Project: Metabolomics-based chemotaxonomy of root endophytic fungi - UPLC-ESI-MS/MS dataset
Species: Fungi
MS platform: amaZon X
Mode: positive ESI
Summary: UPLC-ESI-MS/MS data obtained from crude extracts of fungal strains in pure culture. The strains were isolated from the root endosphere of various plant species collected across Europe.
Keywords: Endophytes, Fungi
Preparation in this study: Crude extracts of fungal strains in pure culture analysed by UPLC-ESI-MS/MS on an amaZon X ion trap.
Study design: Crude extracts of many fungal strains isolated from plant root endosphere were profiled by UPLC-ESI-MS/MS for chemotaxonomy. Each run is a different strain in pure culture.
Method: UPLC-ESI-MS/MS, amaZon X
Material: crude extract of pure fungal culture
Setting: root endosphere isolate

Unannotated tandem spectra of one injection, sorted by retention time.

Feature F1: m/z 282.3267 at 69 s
# m/z,relative abundance
111.130,5.7
123.062,6.1
135.143,10.6
149.052,17.1
151.140,8.5
163.057,17.8
177.128,17.0
191.135,9.9
198.185,6.9
205.159,7.3
207.149,6.3
212.093,5.7
245.236,9.8
247.162,100.0
248.144,9.3
263.220,32.3
265.168,79.8
266.233,28.9

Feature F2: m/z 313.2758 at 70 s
# m/z,relative abundance
103.053,43.7
123.156,94.3
125.112,63.9
137.148,41.5
159.069,88.8
211.070,66.5
215.235,66.8
218.959,57.3
227.220,78.0
228.023,54.1
237.047,53.1
239.236,62.6
250.147,82.1
253.085,39.0
257.284,87.0
267.243,100.0
295.014,73.7
295.194,64.4

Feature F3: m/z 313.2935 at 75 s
# m/z,relative abundance
107.084,45.9
115.105,39.9
123.093,78.5
127.053,41.7
149.055,38.2
181.001,47.6
201.141,78.5
212.996,37.8
225.011,68.5
227.243,48.6
228.154,37.0
229.185,42.3
237.118,40.8
257.179,100.0
267.087,68.6
290.991,51.2
294.268,51.7
295.187,62.4

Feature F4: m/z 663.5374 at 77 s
# m/z,relative abundance
495.202,27.7
496.243,11.3
551.276,71.2
551.587,7.1
552.334,41.3
558.633,5.6
571.153,5.5
573.047,6.1
588.522,5.0
607.303,100.0
608.275,24.8
608.680,7.2
616.184,8.4
618.753,5.1
640.042,7.2
646.105,5.9
646.522,5.5
646.884,7.3

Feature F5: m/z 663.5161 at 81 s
# m/z,relative abundance
334.056,4.7
338.116,6.2
339.111,4.9
495.238,14.7
496.201,18.2
497.332,6.6
551.273,100.0
552.257,31.0
552.631,7.6
572.304,6.0
600.177,4.7
607.292,70.3
608.291,23.8
626.927,5.8
634.010,5.3
647.325,4.4

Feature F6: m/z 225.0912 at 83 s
# m/z,relative abundance
109.085,14.4
127.084,8.8
144.927,7.2
163.084,30.2
172.990,8.2
179.147,12.1
181.060,100.0
190.958,10.2
204.959,10.6
205.217,8.3
205.990,28.7
208.927,5.6
212.823,6.5

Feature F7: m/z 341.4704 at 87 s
# m/z,relative abundance
110.964,31.2
173.022,79.8
193.085,87.2
206.147,32.9
219.255,29.0
247.959,35.8
251.022,35.0
273.116,45.1
279.053,29.2
282.114,100.0
285.241,69.8
286.084,37.3
294.053,75.0
309.991,45.7
312.071,68.8
313.342,29.7
325.254,40.3
328.053,32.3

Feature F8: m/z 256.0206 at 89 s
# m/z,relative abundance
100.084,7.3
110.959,9.8
123.103,18.5
135.117,10.8
149.013,11.8
186.178,5.6
192.178,4.1
212.997,100.0
214.059,5.5
219.062,36.6
219.223,5.2
225.983,16.2
236.210,6.4
236.912,8.1
237.186,10.4
237.998,4.8
238.996,34.4

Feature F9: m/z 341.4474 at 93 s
# m/z,relative abundance
111.066,47.3
121.078,51.8
214.022,27.6
219.154,55.2
265.159,55.2
272.022,30.3
280.223,42.6
282.256,70.5
285.212,54.8
292.772,38.9
295.194,62.3
297.115,36.6
298.896,27.4
312.206,100.0
322.191,55.4
322.933,34.3
325.679,28.2
328.912,38.0

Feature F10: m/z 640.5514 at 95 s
# m/z,relative abundance
196.115,86.7
214.173,48.8
379.372,87.9
413.803,49.4
459.925,49.0
508.191,63.5
560.897,100.0
589.243,53.5
593.930,76.3
598.430,66.3
603.022,59.0
604.348,48.9
610.277,48.4
616.434,61.2
621.073,79.5
622.634,59.3
623.127,56.1
623.819,59.8

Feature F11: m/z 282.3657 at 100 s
# m/z,relative abundance
107.058,6.5
109.133,8.4
121.080,5.9
123.157,10.7
135.090,18.2
149.164,17.2
153.033,5.8
163.100,26.8
165.128,9.9
170.192,7.9
177.069,12.2
184.139,9.0
191.102,7.3
245.144,14.6
247.210,100.0
248.229,14.5
263.123,18.4
265.202,80.2

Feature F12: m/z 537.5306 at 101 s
# m/z,relative abundance
182.928,62.0
282.213,89.1
296.067,43.1
298.834,43.0
309.960,75.3
315.085,46.4
336.147,67.2
380.141,52.3
461.116,50.7
461.402,44.3
462.241,100.0
463.839,43.2
464.102,43.2
466.307,58.3
492.084,56.0
514.093,84.9
517.532,66.1
519.051,93.7

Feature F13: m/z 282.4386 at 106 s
# m/z,relative abundance
107.079,12.3
111.102,11.9
114.072,7.0
121.065,6.9
137.059,9.8
139.166,7.0
149.141,15.6
163.146,14.8
177.223,16.8
181.211,6.1
184.147,8.9
191.075,8.8
247.206,100.0
248.211,18.1
263.169,11.8
264.211,7.7
265.205,84.2
266.215,14.1

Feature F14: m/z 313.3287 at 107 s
# m/z,relative abundance
109.133,93.6
135.015,22.7
145.083,18.8
151.959,19.3
199.165,32.0
213.140,31.4
214.261,19.8
217.055,20.9
227.038,52.6
228.056,29.5
251.020,21.9
253.171,40.8
267.127,100.0
269.193,29.6
271.272,20.3
272.163,33.4
295.168,22.0
310.991,19.6

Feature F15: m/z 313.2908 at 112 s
# m/z,relative abundance
109.087,29.6
113.022,24.4
123.121,62.2
135.123,37.7
168.076,27.8
173.124,55.9
182.053,25.7
215.178,23.2
219.172,27.7
228.014,33.0
239.161,100.0
257.178,22.9
267.115,50.5
271.176,52.7
285.022,21.7
295.177,58.7
296.189,26.7
297.116,22.1

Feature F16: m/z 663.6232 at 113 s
# m/z,relative abundance
333.988,8.3
338.051,8.2
495.206,23.1
496.134,14.4
497.241,10.5
551.294,100.0
552.315,42.9
552.967,6.5
553.258,10.0
607.294,79.2
607.463,10.6
608.191,10.4
608.437,7.1
619.751,7.1
635.897,6.5
644.013,16.3
646.114,7.6
646.838,7.3

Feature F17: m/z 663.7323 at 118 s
# m/z,relative abundance
205.865,4.1
331.982,6.7
334.136,12.7
385.848,8.7
495.174,24.3
496.282,25.0
524.775,4.2
549.242,5.4
551.213,82.0
551.569,4.8
552.269,45.7
553.354,5.9
587.042,4.0
607.344,100.0
608.258,13.1
625.022,5.9
629.064,6.1

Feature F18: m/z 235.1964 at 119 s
# m/z,relative abundance
105.100,45.8
131.081,61.8
135.071,25.9
157.045,94.1
159.080,100.0
175.058,64.5
176.038,35.8
177.053,39.6
179.026,58.3
187.194,39.8
189.009,63.3
191.131,87.5
192.882,46.9
193.143,29.9
202.959,44.5
207.115,27.9
215.916,54.4
217.145,38.6

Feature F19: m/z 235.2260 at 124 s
# m/z,relative abundance
131.034,36.2
133.070,70.8
139.151,29.3
145.084,30.0
147.010,57.5
151.116,23.2
159.116,100.0
175.024,72.6
185.091,54.7
189.181,90.4
191.097,74.9
192.022,46.1
202.147,56.4
205.255,25.4
206.897,23.9
207.181,39.2
217.100,40.5
233.046,40.4

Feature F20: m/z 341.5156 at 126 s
# m/z,relative abundance
109.146,26.1
137.100,34.4
165.115,24.4
173.179,33.1
216.178,18.8
267.182,20.2
268.084,22.4
273.770,41.4
276.897,33.2
282.290,100.0
285.180,22.3
297.928,24.4
299.209,19.4
312.136,48.5
314.936,35.1
315.193,50.4
318.835,42.5
322.978,19.3

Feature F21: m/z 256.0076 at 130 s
# m/z,relative abundance
111.045,22.6
114.082,7.9
115.081,12.6
123.014,34.6
135.024,12.8
139.116,11.9
163.135,18.6
164.115,9.8
205.991,12.5
209.993,21.1
212.993,100.0
213.951,18.5
219.256,26.7
234.772,14.3
237.153,36.7
239.087,41.7
240.011,16.5
244.990,9.4

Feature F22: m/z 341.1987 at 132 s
# m/z,relative abundance
111.054,38.5
131.084,20.6
156.048,29.4
169.185,27.7
204.991,35.8
217.053,27.2
252.054,23.3
265.224,65.6
282.194,42.5
285.232,40.4
295.202,29.3
299.897,18.9
306.092,20.3
312.053,45.7
313.178,19.3
315.303,35.3
322.088,100.0
329.304,25.2

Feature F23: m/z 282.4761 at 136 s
# m/z,relative abundance
109.081,5.6
111.128,4.9
121.103,11.1
123.074,8.7
135.090,13.1
137.084,8.6
149.109,10.9
153.151,5.6
156.111,4.2
163.170,10.2
165.024,5.7
177.148,21.0
191.138,10.2
247.178,100.0
248.154,15.7
263.206,6.1
265.196,75.0
266.101,5.2

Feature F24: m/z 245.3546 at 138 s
# m/z,relative abundance
120.071,95.9
133.147,15.7
134.834,36.0
145.086,34.5
157.115,26.0
159.105,19.5
172.209,11.6
172.897,14.7
182.929,30.9
185.928,16.2
186.153,41.6
187.173,14.2
189.147,23.4
201.147,20.4
217.088,100.0
225.981,25.9
226.866,16.5
227.250,39.1

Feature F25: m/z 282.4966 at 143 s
# m/z,relative abundance
109.144,13.5
121.091,16.9
125.052,14.3
135.106,28.5
137.113,11.1
149.101,21.0
151.132,10.4
163.168,19.2
167.120,9.6
171.180,8.6
177.094,17.3
191.031,11.2
247.159,100.0
247.312,17.7
248.165,23.4
263.228,9.1
265.188,86.6
266.269,14.5

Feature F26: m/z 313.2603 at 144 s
# m/z,relative abundance
135.147,31.9
173.109,99.6
219.107,35.2
220.147,41.4
227.096,32.3
228.071,38.6
229.117,28.2
235.057,35.1
237.262,43.4
239.199,33.9
243.146,35.6
257.237,30.4
264.959,30.8
267.122,86.9
269.169,37.5
276.148,46.8
295.197,100.0
295.944,39.5

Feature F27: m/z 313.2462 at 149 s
# m/z,relative abundance
109.132,88.9
128.098,70.8
137.144,74.4
153.084,31.3
171.054,35.5
173.175,100.0
214.253,48.3
219.125,59.0
220.116,41.7
227.214,35.8
228.168,54.6
233.084,43.7
253.167,58.4
267.179,73.9
283.773,56.2
293.271,35.2
294.149,61.0
295.162,42.7

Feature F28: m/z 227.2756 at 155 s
# m/z,relative abundance
137.069,6.7
139.032,5.7
163.000,30.8
166.844,5.8
181.028,16.8
191.109,12.8
209.030,100.0
210.122,5.4

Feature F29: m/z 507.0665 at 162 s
# m/z,relative abundance
191.116,11.6
250.116,10.5
283.835,16.9
297.273,10.9
297.934,14.3
436.241,14.2
449.951,19.8
459.812,12.4
475.010,10.6
475.995,11.6
478.006,28.5
487.106,19.0
487.914,53.9
488.981,100.0
489.493,11.5
490.013,17.9
490.902,29.8
491.065,27.3

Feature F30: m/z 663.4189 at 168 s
# m/z,relative abundance
334.105,7.5
486.272,7.6
495.233,25.3
496.195,12.3
496.518,10.6
545.834,7.5
546.837,8.0
551.323,72.2
552.282,21.5
575.022,9.6
591.492,10.7
607.309,100.0
608.267,28.9
608.424,12.3
616.942,17.1
627.132,8.7
629.038,8.9
644.004,12.8

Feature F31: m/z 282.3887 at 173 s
# m/z,relative abundance
109.125,8.8
121.138,11.1
135.112,13.6
149.111,11.8
150.105,5.2
163.210,12.2
165.024,7.8
177.151,6.5
181.198,4.9
184.212,5.7
191.105,8.5
245.195,6.0
246.211,5.2
247.197,100.0
248.183,15.2
263.207,10.4
265.196,64.7
266.175,14.0

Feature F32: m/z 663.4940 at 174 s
# m/z,relative abundance
318.991,11.3
334.021,9.1
453.116,7.2
495.242,27.7
496.162,14.6
539.085,6.3
551.295,100.0
552.212,27.2
552.463,14.7
596.491,8.3
607.282,83.4
607.571,22.5
608.249,30.5
608.474,15.0
609.929,9.0
644.833,8.2
647.107,11.1
660.865,6.2

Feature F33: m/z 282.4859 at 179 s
# m/z,relative abundance
110.106,5.5
121.079,8.5
123.085,5.6
135.112,14.8
136.102,4.2
137.134,7.6
149.134,17.0
151.148,5.1
163.120,16.0
177.023,5.7
177.214,4.7
191.148,13.0
197.089,5.1
198.151,4.2
247.188,100.0
248.232,24.5
265.228,70.5
266.281,8.3

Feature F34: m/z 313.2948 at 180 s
# m/z,relative abundance
109.093,35.2
123.067,69.2
138.116,44.7
151.115,56.4
159.959,32.9
171.040,52.8
228.101,42.4
235.154,33.4
237.170,46.3
257.217,100.0
267.118,32.5
268.165,49.0
270.069,50.3
273.803,42.9
294.272,46.3
295.136,67.0
296.053,72.0
296.332,67.4

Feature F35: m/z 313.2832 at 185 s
# m/z,relative abundance
103.082,55.6
137.130,67.8
147.156,44.8
149.022,41.0
172.084,60.7
173.163,55.4
185.137,74.2
198.053,58.1
200.053,45.9
201.116,46.7
239.133,85.1
250.147,52.8
253.211,53.7
257.159,49.6
276.991,56.5
279.084,67.2
295.147,100.0
296.266,59.2

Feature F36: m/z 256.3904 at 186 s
# m/z,relative abundance
102.095,32.3
116.116,17.1
121.021,12.4
123.118,37.0
135.034,20.7
142.115,6.7
160.931,6.5
210.053,10.3
213.064,100.0
214.049,12.8
219.179,50.8
220.071,23.1
225.085,6.9
227.834,7.3
237.210,68.1
237.872,18.6
240.009,20.0
252.805,9.9

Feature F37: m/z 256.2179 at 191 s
# m/z,relative abundance
102.088,6.2
123.100,9.1
128.124,7.8
153.189,8.9
159.053,8.9
163.118,5.1
177.178,10.2
185.084,11.5
197.022,5.8
206.803,7.0
213.036,100.0
213.188,11.0
219.195,23.8
236.137,13.2
237.167,66.0
238.945,20.3
239.294,8.3
240.009,11.3

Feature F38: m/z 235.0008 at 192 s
# m/z,relative abundance
118.991,15.8
121.053,32.3
144.051,28.6
157.045,37.4
159.076,100.0
161.053,20.9
167.116,17.1
175.100,48.8
176.127,33.3
185.069,44.0
187.169,22.4
189.141,69.0
189.961,20.3
190.963,54.6
191.134,35.5
203.034,81.9
204.935,22.2
216.915,55.1

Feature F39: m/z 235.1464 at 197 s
# m/z,relative abundance
105.018,30.1
117.147,14.8
122.048,15.1
131.078,22.8
133.022,16.3
145.060,34.7
147.053,21.0
151.078,22.8
159.049,24.0
161.062,19.7
174.084,14.8
175.046,100.0
179.116,24.0
189.051,47.9
190.976,14.5
192.990,14.2
203.106,87.8
216.999,24.7

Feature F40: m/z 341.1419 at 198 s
# m/z,relative abundance
137.162,54.5
184.959,32.3
191.037,34.0
224.100,48.7
252.960,25.1
256.209,26.3
259.959,32.7
265.163,60.1
268.022,44.6
269.178,26.5
295.071,38.5
307.054,53.9
308.897,30.4
311.045,61.9
312.968,100.0
313.145,64.9
322.116,26.9
332.834,27.0

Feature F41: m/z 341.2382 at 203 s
# m/z,relative abundance
109.041,31.3
123.123,53.2
135.053,30.7
185.053,31.1
185.928,20.6
209.178,20.1
225.117,19.1
241.959,26.9
243.209,26.3
268.866,27.9
282.131,64.0
285.302,34.4
295.116,73.9
312.972,23.3
314.040,63.0
322.200,100.0
322.930,76.0
327.151,33.8

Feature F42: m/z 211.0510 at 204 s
# m/z,relative abundance
120.958,17.7
125.115,29.4
139.990,60.3
147.021,33.7
165.146,47.8
181.055,97.3
183.084,10.9
190.959,50.7
193.082,100.0
194.116,28.5

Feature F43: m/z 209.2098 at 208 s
# m/z,relative abundance
109.092,6.6
111.123,47.5
135.052,11.1
136.996,52.2
139.070,100.0
162.986,43.3
167.022,12.6
180.813,18.9
181.075,24.1

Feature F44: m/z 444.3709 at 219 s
# m/z,relative abundance
209.054,100.0
210.038,12.6
351.379,30.1
351.721,11.8
352.061,19.6
352.367,18.8
352.876,27.0
354.787,16.7
383.010,11.3
392.731,40.6
392.929,32.7
393.225,32.8
393.820,12.9
394.860,14.6
426.064,10.8
426.979,24.5
429.005,25.8
430.012,10.7

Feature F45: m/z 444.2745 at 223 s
# m/z,relative abundance
209.075,71.1
340.027,12.6
351.952,26.0
352.401,19.3
352.909,32.8
353.693,13.0
354.155,40.1
354.736,27.1
356.692,14.5
356.885,11.2
357.968,11.8
391.760,21.9
393.110,100.0
393.409,21.1
393.702,26.5
426.986,33.5
429.134,35.6
430.981,13.0

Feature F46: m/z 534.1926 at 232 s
# m/z,relative abundance
248.960,27.5
325.970,100.0
326.950,17.7
343.872,21.2
344.696,28.1
344.995,21.2
345.374,22.1
345.826,35.3
346.114,19.5
347.198,44.3
347.916,17.4
375.905,50.5
376.326,54.3
377.111,16.3
402.986,14.7
431.916,16.4
469.968,30.2
505.967,16.2

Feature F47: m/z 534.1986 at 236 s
# m/z,relative abundance
325.987,100.0
343.929,23.5
345.073,39.2
345.392,32.7
345.703,28.9
345.994,26.2
346.326,39.3
346.670,26.7
346.966,21.5
347.247,23.1
375.121,21.5
375.843,65.2
376.144,46.9
376.392,41.3
429.077,22.3
429.410,18.7
469.934,29.9
488.023,24.5

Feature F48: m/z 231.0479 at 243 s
# m/z,relative abundance
116.147,11.9
145.049,4.2
151.177,8.1
168.111,5.1
172.165,100.0
181.040,16.5
183.073,24.9
211.139,39.5
213.147,16.5

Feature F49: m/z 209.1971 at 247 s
# m/z,relative abundance
106.959,16.7
135.042,25.3
137.099,34.6
139.043,100.0
144.928,24.0
155.022,22.3
163.104,44.8
167.115,14.6
181.110,5.7
191.240,25.3

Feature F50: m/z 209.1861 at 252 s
# m/z,relative abundance
111.050,95.0
112.931,30.9
118.990,23.5
125.022,32.0
137.009,100.0
139.057,75.5
145.990,45.1
147.146,13.7
153.146,20.2
155.053,13.9
179.022,30.8
181.029,27.4
189.154,34.8

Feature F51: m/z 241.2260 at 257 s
# m/z,relative abundance
139.045,8.4
163.051,43.8
181.055,32.3
191.066,7.4
209.047,81.9
223.051,100.0

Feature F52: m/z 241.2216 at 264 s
# m/z,relative abundance
139.024,6.6
163.052,45.5
167.054,5.4
181.073,35.0
191.036,7.6
209.051,72.3
223.035,100.0

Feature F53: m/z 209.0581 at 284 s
# m/z,relative abundance
107.052,38.4
109.115,12.5
119.082,9.3
125.053,12.5
127.115,13.8
135.011,100.0
139.109,34.0
141.062,82.7
147.022,23.3
151.081,18.1
152.959,87.6
153.081,12.0
163.029,41.8
165.116,19.6
171.022,9.3
178.990,61.4
181.129,21.5
191.116,29.4

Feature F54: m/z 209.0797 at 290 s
# m/z,relative abundance
133.043,100.0
136.928,5.2
145.064,24.2
146.079,4.5
151.063,91.1
152.024,8.7
152.930,6.4
164.980,4.7

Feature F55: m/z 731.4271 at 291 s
# m/z,relative abundance
226.071,30.9
334.999,31.1
450.038,32.4
452.201,34.0
488.184,100.0
521.884,61.1
601.772,31.7
626.472,33.9
633.138,37.3
646.213,27.9
666.140,45.1
694.864,38.1
698.542,27.8
698.826,31.9
700.803,29.5
711.849,48.9
712.961,33.5
719.303,30.6

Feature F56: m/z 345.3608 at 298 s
# m/z,relative abundance
151.031,15.7
175.059,8.6
193.062,7.3
205.043,10.4
233.109,31.2
234.123,7.1
327.133,100.0
328.106,16.5

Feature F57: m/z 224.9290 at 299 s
# m/z,relative abundance
123.005,8.9
124.985,14.8
133.060,10.1
135.040,6.0
137.053,10.7
149.019,6.1
151.025,16.1
152.999,38.2
163.019,6.2
164.955,15.2
169.068,25.0
177.055,7.2
179.075,9.9
194.173,5.9
195.042,100.0
196.025,5.2
205.067,11.6
207.045,38.1

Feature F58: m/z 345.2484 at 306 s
# m/z,relative abundance
151.083,72.9
152.042,7.3
160.090,24.5
177.081,15.7
192.073,32.4
220.071,21.8
232.076,12.4
237.065,100.0
238.040,14.6
281.084,74.3
282.089,13.0
298.077,88.3
299.117,13.8
315.082,43.6
316.049,8.8
325.056,14.3
326.091,11.2
327.136,28.6

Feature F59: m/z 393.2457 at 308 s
# m/z,relative abundance
242.018,45.6
255.025,26.4
271.069,6.7
332.076,19.8
333.039,11.8
347.071,25.3
348.126,9.4
360.081,29.3
361.068,35.9
362.070,7.7
365.133,21.2
371.117,15.4
372.047,31.6
373.084,10.3
375.100,25.4
376.097,6.3
378.067,100.0
379.062,20.7

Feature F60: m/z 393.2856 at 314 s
# m/z,relative abundance
187.008,16.2
242.046,46.8
255.031,34.3
255.962,9.0
267.046,17.5
270.934,16.1
332.112,22.1
332.991,23.4
347.074,19.6
360.097,43.7
361.029,36.6
363.145,10.4
365.009,13.6
375.109,27.7
376.105,11.1
377.169,14.0
378.040,100.0
379.055,20.4

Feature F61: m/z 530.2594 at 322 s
# m/z,relative abundance
287.046,77.5
345.039,20.7
441.998,100.0
450.003,48.3
467.030,25.8
468.021,57.2
469.135,59.8
486.049,26.7
487.698,37.9
493.355,22.6
494.207,22.2
495.350,20.7
501.685,23.1
505.414,18.5
511.026,33.2
512.188,37.4
512.978,37.4
519.322,37.1

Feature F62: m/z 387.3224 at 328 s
# m/z,relative abundance
121.094,4.2
123.117,8.0
151.060,100.0
152.041,8.2
282.089,5.3
283.089,15.7
309.125,18.4
310.087,4.2
327.134,50.6
328.140,9.6
342.129,32.4
343.089,9.0
369.162,58.8
370.116,15.6

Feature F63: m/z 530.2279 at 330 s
# m/z,relative abundance
275.029,64.5
277.129,51.5
277.897,31.3
287.038,29.5
322.965,34.3
423.944,30.3
441.969,42.3
449.995,40.5
455.056,28.6
475.065,39.0
485.958,39.3
488.930,30.5
499.008,55.4
511.174,49.0
512.116,27.8
513.018,58.9
513.251,100.0
514.034,73.7

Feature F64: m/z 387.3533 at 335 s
# m/z,relative abundance
123.061,11.0
151.056,100.0
152.079,14.9
210.064,4.0
282.123,8.7
283.072,9.4
284.132,5.4
309.100,17.8
310.113,6.3
327.128,48.0
328.086,8.1
337.079,5.2
342.109,25.0
343.062,5.4
369.135,66.8
370.091,10.1
371.108,10.5

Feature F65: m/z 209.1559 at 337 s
# m/z,relative abundance
132.945,19.5
134.990,16.4
137.052,32.3
139.031,65.5
146.991,100.0
150.865,7.3
161.115,22.0
163.022,12.0
171.053,16.3
181.038,30.4
189.169,56.6
191.209,24.2

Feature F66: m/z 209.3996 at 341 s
# m/z,relative abundance
113.109,48.6
122.959,18.1
133.161,83.6
135.114,64.6
139.084,61.9
152.053,47.6
165.147,72.9
189.141,100.0

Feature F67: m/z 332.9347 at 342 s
# m/z,relative abundance
165.145,6.9
189.838,12.7
227.098,8.8
249.834,6.2
267.138,7.7
273.005,9.3
275.007,8.9
284.992,7.7
288.053,6.4
296.960,9.2
298.025,7.2
299.112,7.7
301.024,23.2
303.053,13.6
313.193,100.0
314.149,14.9
315.192,31.3
316.131,10.6

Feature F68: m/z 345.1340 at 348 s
# m/z,relative abundance
175.987,10.0
259.046,100.0
260.085,9.2
261.057,23.0
327.120,14.7

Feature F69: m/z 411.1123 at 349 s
# m/z,relative abundance
245.024,10.7
279.078,24.7
289.073,15.8
297.082,24.8
331.156,12.7
341.060,13.1
346.203,11.2
349.018,15.5
365.095,21.5
366.967,18.8
377.066,13.9
379.118,19.7
392.138,56.5
392.927,14.7
393.143,19.9
394.100,100.0
394.969,11.0
401.117,10.6

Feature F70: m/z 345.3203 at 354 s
# m/z,relative abundance
175.956,8.5
259.059,100.0
260.133,9.0
261.091,15.5
326.079,7.1
327.092,27.1
328.112,7.6

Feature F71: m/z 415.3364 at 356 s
# m/z,relative abundance
151.052,4.0
327.137,5.2
368.095,5.6
369.125,5.2
370.137,6.7
387.131,100.0
388.174,29.8
397.162,11.0
398.213,6.4

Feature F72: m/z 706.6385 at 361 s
# m/z,relative abundance
380.290,7.7
398.318,44.3
399.326,12.7
560.338,100.0
561.319,32.6
562.313,5.2

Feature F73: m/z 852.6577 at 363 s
# m/z,relative abundance
380.330,7.1
398.315,11.7
399.299,6.9
642.773,4.2
706.406,100.0
707.426,44.9
708.356,9.1
744.930,4.6
805.038,5.0
833.116,6.6

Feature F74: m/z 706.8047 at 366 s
# m/z,relative abundance
380.278,10.0
398.292,39.0
399.328,12.7
526.090,4.8
560.341,100.0
561.356,44.7
562.332,9.1
643.273,4.6
660.679,4.1
